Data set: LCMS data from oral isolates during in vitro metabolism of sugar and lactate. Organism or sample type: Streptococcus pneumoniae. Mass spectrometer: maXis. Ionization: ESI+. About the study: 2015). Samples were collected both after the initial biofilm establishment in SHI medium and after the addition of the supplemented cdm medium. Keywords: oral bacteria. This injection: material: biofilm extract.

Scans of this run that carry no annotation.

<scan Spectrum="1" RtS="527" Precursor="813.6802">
<mass_to_charge>184.073 813.678 151.066 597.230 354.902 320.075 594.024 722.926 125.003 469.281 341.202 712.922 513.569 702.413</mass_to_charge>
<intensity>1.000 0.179 0.128 0.123 0.121 0.117 0.117 0.117 0.115 0.115 0.111 0.111 0.106 0.104</intensity>
</scan>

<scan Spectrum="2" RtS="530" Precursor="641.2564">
<mass_to_charge>476.013 252.275 343.224 225.105 334.213 412.175 605.889 232.140 323.197 177.110 356.133 396.177 299.888 337.178</mass_to_charge>
<intensity>1.000 0.935 0.909 0.857 0.844 0.818 0.818 0.805 0.805 0.792 0.792 0.766 0.753 0.753</intensity>
</scan>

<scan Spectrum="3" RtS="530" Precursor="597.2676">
<mass_to_charge>597.270 567.215 508.217 579.250 253.135 281.930 417.210 582.264 325.126 217.074 388.185 522.212 580.237 258.107</mass_to_charge>
<intensity>1.000 0.228 0.156 0.153 0.132 0.132 0.126 0.125 0.119 0.118 0.118 0.118 0.114 0.112</intensity>
</scan>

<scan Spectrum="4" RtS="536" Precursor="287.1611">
<mass_to_charge>287.160 269.215 215.120 227.137 157.099 285.217 154.124 170.104 269.186 137.058 143.083 265.129 185.104 120.095</mass_to_charge>
<intensity>1.000 0.147 0.102 0.099 0.091 0.087 0.082 0.082 0.079 0.078 0.078 0.077 0.075 0.074</intensity>
</scan>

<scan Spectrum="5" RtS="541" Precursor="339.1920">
<mass_to_charge>339.193 337.176 337.272 262.962 211.096 152.983 154.060 301.123 160.026 164.947 283.211 265.144 294.232 297.985</mass_to_charge>
<intensity>1.000 0.190 0.124 0.120 0.113 0.111 0.111 0.100 0.097 0.092 0.090 0.089 0.087 0.086</intensity>
</scan>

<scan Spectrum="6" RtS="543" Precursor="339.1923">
<mass_to_charge>339.192 337.104 323.194 173.092 198.972 201.165 135.004 111.116 246.102 107.083 150.937 243.940 201.979 145.082</mass_to_charge>
<intensity>1.000 0.377 0.129 0.124 0.120 0.120 0.117 0.109 0.109 0.107 0.107 0.107 0.100 0.098</intensity>
</scan>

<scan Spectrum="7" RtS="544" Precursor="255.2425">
<mass_to_charge>255.242 130.159 131.163 156.136 237.033 141.069 234.140 220.211 109.026 179.102 212.942 237.220 239.164 211.064</mass_to_charge>
<intensity>1.000 0.519 0.199 0.171 0.121 0.103 0.103 0.099 0.098 0.096 0.095 0.095 0.095 0.090</intensity>
</scan>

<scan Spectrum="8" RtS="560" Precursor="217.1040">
<mass_to_charge>217.104 215.111 201.009 169.015 175.027 192.996 121.074 105.986 200.091 215.175 150.016 154.043 119.083 198.125</mass_to_charge>
<intensity>1.000 0.154 0.147 0.143 0.140 0.140 0.133 0.131 0.128 0.128 0.126 0.119 0.114 0.114</intensity>
</scan>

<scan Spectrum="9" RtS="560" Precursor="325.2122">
<mass_to_charge>310.308 325.209 285.274 323.201 282.280 293.106 221.139 200.048 217.150 255.137 281.983 306.967 278.970 203.177</mass_to_charge>
<intensity>1.000 0.526 0.319 0.194 0.166 0.162 0.146 0.144 0.138 0.124 0.124 0.124 0.118 0.116</intensity>
</scan>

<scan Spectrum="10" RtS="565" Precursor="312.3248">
<mass_to_charge>312.326 295.174 209.143 268.177 134.034 260.926 155.085 207.130 225.132 217.171 271.922 293.212 281.128 211.171</mass_to_charge>
<intensity>1.000 0.154 0.119 0.119 0.110 0.108 0.106 0.106 0.106 0.105 0.105 0.101 0.099 0.097</intensity>
</scan>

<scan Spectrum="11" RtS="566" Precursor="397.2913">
<mass_to_charge>397.293 356.207 395.234 245.063 298.202 322.004 366.715 200.992 312.096 338.114 357.209 267.158 255.977 345.199</mass_to_charge>
<intensity>1.000 0.233 0.181 0.150 0.132 0.125 0.125 0.123 0.123 0.120 0.118 0.113 0.111 0.109</intensity>
</scan>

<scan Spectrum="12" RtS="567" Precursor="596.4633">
<mass_to_charge>325.211 294.240 326.215 327.228 323.196 329.247 593.422 382.908 327.193 286.196 341.986 283.204 207.064 379.221</mass_to_charge>
<intensity>1.000 0.543 0.423 0.240 0.191 0.180 0.163 0.157 0.149 0.142 0.142 0.140 0.138 0.136</intensity>
</scan>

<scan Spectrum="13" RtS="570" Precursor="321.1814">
<mass_to_charge>321.180 243.179 303.232 285.224 105.068 217.931 173.131 301.211 160.921 277.172 145.099 177.166 264.164 279.895</mass_to_charge>
<intensity>1.000 0.141 0.138 0.097 0.090 0.090 0.089 0.087 0.085 0.083 0.082 0.082 0.082 0.082</intensity>
</scan>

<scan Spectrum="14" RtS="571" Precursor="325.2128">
<mass_to_charge>325.213 323.195 148.051 295.144 268.125 145.025 203.103 160.084 253.005 158.080 162.099 323.302 197.107 215.129</mass_to_charge>
<intensity>1.000 0.121 0.069 0.063 0.061 0.059 0.056 0.054 0.049 0.048 0.048 0.047 0.047 0.046</intensity>
</scan>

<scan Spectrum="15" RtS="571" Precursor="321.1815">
<mass_to_charge>321.183 319.224 273.221 248.941 100.992 107.085 263.195 204.142 135.115 303.237 319.317 147.117 155.109 255.210</mass_to_charge>
<intensity>1.000 0.211 0.097 0.089 0.086 0.085 0.085 0.082 0.081 0.081 0.079 0.077 0.076 0.074</intensity>
</scan>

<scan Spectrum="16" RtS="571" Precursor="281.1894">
<mass_to_charge>281.192 253.161 238.136 182.111 197.126 271.167 238.045 250.968 258.163 166.071 143.084 211.117 123.119 251.119</mass_to_charge>
<intensity>1.000 0.211 0.190 0.181 0.166 0.152 0.118 0.118 0.117 0.107 0.104 0.104 0.099 0.099</intensity>
</scan>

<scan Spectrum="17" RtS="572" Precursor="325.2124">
<mass_to_charge>325.212 323.198 295.150 268.187 240.005 284.113 282.977 137.133 191.093 128.986 223.933 277.095 294.925 307.263</mass_to_charge>
<intensity>1.000 0.292 0.129 0.116 0.108 0.108 0.104 0.100 0.097 0.091 0.088 0.088 0.086 0.086</intensity>
</scan>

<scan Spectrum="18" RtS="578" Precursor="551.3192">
<mass_to_charge>551.319 549.322 521.970 469.552 499.269 243.151 333.220 166.094 190.117 522.310 135.001 331.200 219.122 124.084</mass_to_charge>
<intensity>1.000 0.278 0.198 0.167 0.161 0.148 0.144 0.142 0.142 0.142 0.138 0.138 0.136 0.134</intensity>
</scan>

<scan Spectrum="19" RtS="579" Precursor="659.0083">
<mass_to_charge>365.135 366.138 451.230 391.898 333.217 656.504 659.007 626.040 632.055 458.999 634.614 177.105 339.143 645.090</mass_to_charge>
<intensity>1.000 0.257 0.209 0.121 0.117 0.116 0.116 0.111 0.109 0.106 0.106 0.102 0.100 0.098</intensity>
</scan>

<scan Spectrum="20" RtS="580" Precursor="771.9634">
<mass_to_charge>365.138 771.955 427.105 428.104 433.274 433.117 124.080 165.094 431.096 768.876 366.142 471.141 770.223 367.982</mass_to_charge>
<intensity>1.000 0.701 0.349 0.292 0.258 0.219 0.198 0.198 0.190 0.180 0.167 0.164 0.164 0.159</intensity>
</scan>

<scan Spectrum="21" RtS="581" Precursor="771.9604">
<mass_to_charge>365.134 771.962 184.080 366.138 226.951 428.108 427.108 190.131 723.873 768.943 472.793 667.230 769.994 597.375</mass_to_charge>
<intensity>1.000 0.824 0.273 0.242 0.227 0.209 0.204 0.187 0.160 0.158 0.151 0.147 0.144 0.142</intensity>
</scan>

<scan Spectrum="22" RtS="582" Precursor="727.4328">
<mass_to_charge>727.431 365.140 382.112 683.415 381.110 383.124 385.131 724.969 388.271 725.478 604.219 668.832 639.155 715.235</mass_to_charge>
<intensity>1.000 0.536 0.276 0.255 0.247 0.247 0.230 0.213 0.186 0.179 0.175 0.165 0.150 0.150</intensity>
</scan>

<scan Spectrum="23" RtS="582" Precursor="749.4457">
<mass_to_charge>749.449 746.936 705.922 705.418 365.128 581.954 440.343 539.270 707.280 133.084 365.200 747.053 688.682 683.392</mass_to_charge>
<intensity>1.000 0.162 0.160 0.153 0.137 0.129 0.127 0.116 0.109 0.107 0.107 0.106 0.104 0.102</intensity>
</scan>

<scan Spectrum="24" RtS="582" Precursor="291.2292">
<mass_to_charge>291.230 289.212 273.230 235.121 119.087 173.129 163.074 281.159 255.210 240.060 273.180 135.115 133.103 145.099</mass_to_charge>
<intensity>1.000 0.156 0.112 0.109 0.103 0.102 0.100 0.097 0.096 0.093 0.084 0.082 0.079 0.078</intensity>
</scan>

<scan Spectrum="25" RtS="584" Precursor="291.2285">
<mass_to_charge>291.228 272.204 203.170 245.016 147.081 161.097 130.983 289.177 255.201 243.846 133.096 168.003 271.200 150.150</mass_to_charge>
<intensity>1.000 0.145 0.133 0.131 0.123 0.123 0.121 0.121 0.119 0.117 0.115 0.107 0.107 0.103</intensity>
</scan>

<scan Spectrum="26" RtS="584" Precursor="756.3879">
<mass_to_charge>756.388 365.131 705.420 605.908 685.417 717.958 674.199 428.315 241.138 342.220 405.055 692.516 558.380 413.278</mass_to_charge>
<intensity>1.000 0.345 0.271 0.253 0.250 0.214 0.202 0.199 0.196 0.188 0.188 0.188 0.182 0.170</intensity>
</scan>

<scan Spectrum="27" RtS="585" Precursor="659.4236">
<mass_to_charge>341.208 362.913 342.214 380.922 659.419 246.916 363.919 343.220 357.205 359.218 357.027 618.369 322.975 365.142</mass_to_charge>
<intensity>1.000 0.578 0.241 0.123 0.123 0.094 0.090 0.082 0.070 0.070 0.067 0.063 0.059 0.059</intensity>
</scan>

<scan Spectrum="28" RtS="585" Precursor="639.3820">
<mass_to_charge>341.209 639.379 342.211 322.974 636.888 343.223 339.192 133.087 595.358 337.269 637.405 177.113 337.104 325.240</mass_to_charge>
<intensity>1.000 0.318 0.150 0.118 0.070 0.065 0.053 0.051 0.043 0.042 0.041 0.035 0.035 0.033</intensity>
</scan>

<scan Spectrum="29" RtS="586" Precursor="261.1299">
<mass_to_charge>261.130 259.203 238.137 245.240 259.177 188.961 259.285 168.036 187.149 112.965 198.958 198.100 231.974 162.140</mass_to_charge>
<intensity>1.000 0.198 0.134 0.120 0.115 0.102 0.102 0.099 0.099 0.095 0.095 0.090 0.089 0.087</intensity>
</scan>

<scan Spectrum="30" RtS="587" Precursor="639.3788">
<mass_to_charge>341.210 639.378 342.210 343.220 337.102 339.193 322.974 338.946 102.069 323.230 591.949 340.949 292.929 637.445</mass_to_charge>
<intensity>1.000 0.427 0.201 0.158 0.123 0.120 0.101 0.075 0.074 0.068 0.068 0.067 0.062 0.060</intensity>
</scan>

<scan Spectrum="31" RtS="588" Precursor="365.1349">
<mass_to_charge>365.134 327.232 363.202 322.972 324.203 282.277 201.162 131.058 183.136 328.958 279.922 315.841 345.234 184.134</mass_to_charge>
<intensity>1.000 0.178 0.081 0.078 0.067 0.058 0.050 0.047 0.046 0.041 0.041 0.041 0.041 0.037</intensity>
</scan>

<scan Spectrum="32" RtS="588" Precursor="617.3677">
<mass_to_charge>617.368 558.012 477.994 614.652 615.325 541.273 346.998 265.278 464.932 614.994 327.223 543.242 557.160 317.209</mass_to_charge>
<intensity>1.000 0.306 0.229 0.206 0.191 0.176 0.166 0.161 0.161 0.161 0.158 0.158 0.158 0.153</intensity>
</scan>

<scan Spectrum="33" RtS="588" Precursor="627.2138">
<mass_to_charge>327.229 325.215 328.231 322.973 324.970 323.974 624.038 323.198 341.215 326.970 325.977 478.195 624.358 542.030</mass_to_charge>
<intensity>1.000 0.389 0.346 0.318 0.189 0.131 0.103 0.085 0.066 0.066 0.051 0.047 0.044 0.043</intensity>
</scan>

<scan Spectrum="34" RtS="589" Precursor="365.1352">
<mass_to_charge>365.135 327.227 325.210 323.188 324.976 301.949 292.068 208.168 347.265 153.052 311.165 322.193 342.159 182.087</mass_to_charge>
<intensity>1.000 0.305 0.135 0.133 0.068 0.060 0.058 0.055 0.052 0.052 0.052 0.051 0.051 0.050</intensity>
</scan>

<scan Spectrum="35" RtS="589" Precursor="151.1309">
<mass_to_charge>135.104 134.096 151.131 120.081 136.108 107.071 137.109 91.051 149.114 119.073 122.097 103.056 123.101 115.052</mass_to_charge>
<intensity>1.000 0.399 0.234 0.103 0.038 0.033 0.028 0.028 0.028 0.026 0.017 0.017 0.017 0.016</intensity>
</scan>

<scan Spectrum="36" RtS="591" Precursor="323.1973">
<mass_to_charge>323.199 321.243 303.230 109.102 203.176 196.995 291.174 119.083 281.192 244.172 163.025 217.194 278.259 299.970</mass_to_charge>
<intensity>1.000 0.473 0.324 0.278 0.256 0.242 0.231 0.228 0.228 0.224 0.221 0.221 0.221 0.214</intensity>
</scan>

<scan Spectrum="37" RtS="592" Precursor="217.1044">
<mass_to_charge>217.105 174.077 178.012 182.081 180.092 214.041 136.109 185.121 147.004 176.060 133.009 150.009 135.119 128.986</mass_to_charge>
<intensity>1.000 0.110 0.107 0.107 0.104 0.101 0.094 0.094 0.093 0.091 0.088 0.088 0.087 0.079</intensity>
</scan>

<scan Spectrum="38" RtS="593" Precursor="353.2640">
<mass_to_charge>353.265 313.214 351.242 269.019 176.147 170.062 138.137 328.998 108.088 136.118 313.284 206.083 268.233 286.197</mass_to_charge>
<intensity>1.000 0.139 0.127 0.107 0.096 0.092 0.090 0.088 0.086 0.086 0.086 0.084 0.083 0.082</intensity>
</scan>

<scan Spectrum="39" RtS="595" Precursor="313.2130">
<mass_to_charge>313.211 311.200 246.223 95.087 222.245 166.122 299.256 101.952 193.161 156.115 189.165 245.223 183.211 203.030</mass_to_charge>
<intensity>1.000 0.242 0.225 0.185 0.145 0.143 0.134 0.132 0.132 0.130 0.124 0.124 0.122 0.122</intensity>
</scan>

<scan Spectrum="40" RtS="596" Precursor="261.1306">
<mass_to_charge>261.131 259.287 187.116 187.934 143.088 217.051 179.182 191.175 159.118 201.043 246.229 186.975 147.113 141.161</mass_to_charge>
<intensity>1.000 0.236 0.152 0.136 0.126 0.124 0.117 0.117 0.112 0.112 0.112 0.109 0.093 0.083</intensity>
</scan>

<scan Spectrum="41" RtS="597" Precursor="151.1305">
<mass_to_charge>135.104 134.097 151.131 136.107 120.081 122.098 121.085 106.064 149.122 135.062 111.009 108.078 132.002 118.067</mass_to_charge>
<intensity>1.000 0.325 0.236 0.220 0.127 0.040 0.026 0.023 0.017 0.015 0.014 0.013 0.013 0.012</intensity>
</scan>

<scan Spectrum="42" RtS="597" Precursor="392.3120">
<mass_to_charge>392.312 203.089 390.301 362.732 342.870 359.016 346.965 224.863 360.174 174.070 350.995 229.923 327.185 227.897</mass_to_charge>
<intensity>1.000 0.144 0.135 0.128 0.124 0.122 0.120 0.119 0.119 0.115 0.115 0.113 0.111 0.109</intensity>
</scan>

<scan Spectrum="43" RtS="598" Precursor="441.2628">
<mass_to_charge>441.263 315.177 293.164 210.179 439.508 162.949 233.194 367.203 369.239 214.912 236.922 237.170 420.954 287.967</mass_to_charge>
<intensity>1.000 0.280 0.203 0.197 0.194 0.180 0.180 0.174 0.174 0.171 0.171 0.160 0.160 0.151</intensity>
</scan>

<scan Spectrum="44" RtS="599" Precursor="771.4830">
<mass_to_charge>771.485 184.077 505.035 345.247 420.015 658.913 412.997 439.145 519.226 704.757 205.920 588.029 644.029 769.566</mass_to_charge>
<intensity>1.000 0.044 0.034 0.033 0.032 0.032 0.031 0.031 0.031 0.031 0.029 0.029 0.029 0.029</intensity>
</scan>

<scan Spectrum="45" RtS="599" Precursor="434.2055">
<mass_to_charge>434.205 404.161 344.140 405.159 419.190 358.156 359.160 209.126 315.154 416.187 195.094 386.150 373.207 389.131</mass_to_charge>
<intensity>1.000 0.836 0.551 0.385 0.275 0.254 0.252 0.219 0.200 0.198 0.161 0.159 0.153 0.151</intensity>
</scan>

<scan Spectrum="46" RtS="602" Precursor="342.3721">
<mass_to_charge>342.373 306.281 212.236 322.683 323.015 300.150 320.071 259.062 209.134 204.106 264.272 302.139 332.223 186.097</mass_to_charge>
<intensity>1.000 0.069 0.053 0.052 0.052 0.051 0.051 0.050 0.048 0.047 0.047 0.047 0.047 0.045</intensity>
</scan>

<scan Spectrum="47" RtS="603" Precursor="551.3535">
<mass_to_charge>551.352 327.228 155.069 526.644 465.244 303.142 481.338 536.773 216.108 280.998 214.123 261.142 169.083 171.062</mass_to_charge>
<intensity>1.000 0.048 0.034 0.033 0.033 0.033 0.032 0.031 0.031 0.030 0.029 0.029 0.027 0.027</intensity>
</scan>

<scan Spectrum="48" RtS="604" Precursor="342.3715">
<mass_to_charge>342.371 340.193 174.182 159.078 163.075 267.171 239.145 230.245 109.102 328.111 186.089 301.137 212.238 340.291</mass_to_charge>
<intensity>1.000 0.220 0.200 0.168 0.155 0.104 0.099 0.093 0.092 0.088 0.086 0.085 0.083 0.083</intensity>
</scan>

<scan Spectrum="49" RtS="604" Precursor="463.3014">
<mass_to_charge>463.301 307.075 194.064 383.232 142.971 410.465 142.061 433.073 240.153 397.187 248.910 372.066 398.851 368.948</mass_to_charge>
<intensity>1.000 0.092 0.077 0.075 0.072 0.072 0.068 0.068 0.066 0.066 0.064 0.063 0.063 0.062</intensity>
</scan>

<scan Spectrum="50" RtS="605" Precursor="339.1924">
<mass_to_charge>339.194 159.078 299.197 337.108 257.029 298.356 130.967 143.999 254.016 251.075 299.726 147.117 227.191 155.030</mass_to_charge>
<intensity>1.000 0.157 0.152 0.097 0.091 0.089 0.086 0.086 0.086 0.083 0.083 0.081 0.081 0.075</intensity>
</scan>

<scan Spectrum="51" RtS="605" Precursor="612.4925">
<mass_to_charge>327.229 308.261 325.214 328.233 326.213 573.354 307.207 465.933 177.113 313.206 468.139 340.185 309.265 296.191</mass_to_charge>
<intensity>1.000 0.252 0.247 0.177 0.081 0.078 0.071 0.064 0.063 0.062 0.062 0.061 0.060 0.059</intensity>
</scan>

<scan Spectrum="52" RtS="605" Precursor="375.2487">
<mass_to_charge>375.252 185.075 372.385 162.906 313.131 308.256 285.177 295.195 127.888 343.674 366.662 346.954 266.937 174.903</mass_to_charge>
<intensity>1.000 0.110 0.104 0.094 0.094 0.091 0.090 0.088 0.087 0.087 0.085 0.084 0.078 0.073</intensity>
</scan>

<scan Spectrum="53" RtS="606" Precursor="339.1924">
<mass_to_charge>339.194 337.112 337.274 149.958 212.101 213.942 174.193 293.198 219.217 253.252 105.072 291.086 257.035 247.114</mass_to_charge>
<intensity>1.000 0.135 0.103 0.082 0.081 0.073 0.071 0.068 0.064 0.061 0.060 0.058 0.055 0.054</intensity>
</scan>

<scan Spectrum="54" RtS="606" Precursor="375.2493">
<mass_to_charge>375.249 182.918 349.011 289.120 295.157 283.845 373.256 184.991 334.916 331.171 242.100 285.127 127.041 313.201</mass_to_charge>
<intensity>1.000 0.110 0.102 0.098 0.096 0.091 0.091 0.089 0.088 0.086 0.085 0.085 0.082 0.082</intensity>
</scan>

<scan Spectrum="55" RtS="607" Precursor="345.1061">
<mass_to_charge>345.107 156.139 343.222 334.181 299.902 342.376 343.377 302.163 179.145 215.120 120.084 323.216 311.309 161.128</mass_to_charge>
<intensity>1.000 0.119 0.082 0.022 0.019 0.019 0.019 0.017 0.017 0.017 0.016 0.016 0.016 0.015</intensity>
</scan>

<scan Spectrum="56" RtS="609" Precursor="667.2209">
<mass_to_charge>345.106 346.109 156.138 347.103 343.225 348.105 344.229 363.118 345.241 157.142 365.135 341.211 342.218 340.945</mass_to_charge>
<intensity>1.000 0.210 0.142 0.126 0.048 0.031 0.031 0.024 0.024 0.017 0.017 0.017 0.015 0.012</intensity>
</scan>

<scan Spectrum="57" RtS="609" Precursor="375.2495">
<mass_to_charge>375.250 326.342 356.353 355.232 237.158 341.662 259.171 227.924 137.007 139.032 312.983 150.099 314.262 173.131</mass_to_charge>
<intensity>1.000 0.211 0.147 0.103 0.099 0.076 0.072 0.071 0.068 0.068 0.066 0.065 0.062 0.058</intensity>
</scan>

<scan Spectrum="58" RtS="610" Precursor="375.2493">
<mass_to_charge>375.251 223.144 135.006 247.202 370.100 175.116 279.166 237.207 311.952 236.916 260.946 304.902 355.990 295.185</mass_to_charge>
<intensity>1.000 0.043 0.042 0.039 0.039 0.038 0.038 0.037 0.037 0.037 0.035 0.034 0.034 0.034</intensity>
</scan>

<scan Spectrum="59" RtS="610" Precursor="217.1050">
<mass_to_charge>217.103 109.102 208.054 165.016 191.021 154.995 98.976 215.128 128.986 187.122 209.961</mass_to_charge>
<intensity>1.000 0.148 0.144 0.139 0.124 0.122 0.108 0.106 0.071 0.071 0.071</intensity>
</scan>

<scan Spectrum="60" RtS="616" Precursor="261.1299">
<mass_to_charge>261.131 259.276 149.099 162.137 184.974 202.961 159.118 207.021 139.988 154.894 258.080 203.140 165.039 135.004</mass_to_charge>
<intensity>1.000 0.104 0.099 0.098 0.098 0.096 0.089 0.086 0.076 0.076 0.076 0.072 0.070 0.069</intensity>
</scan>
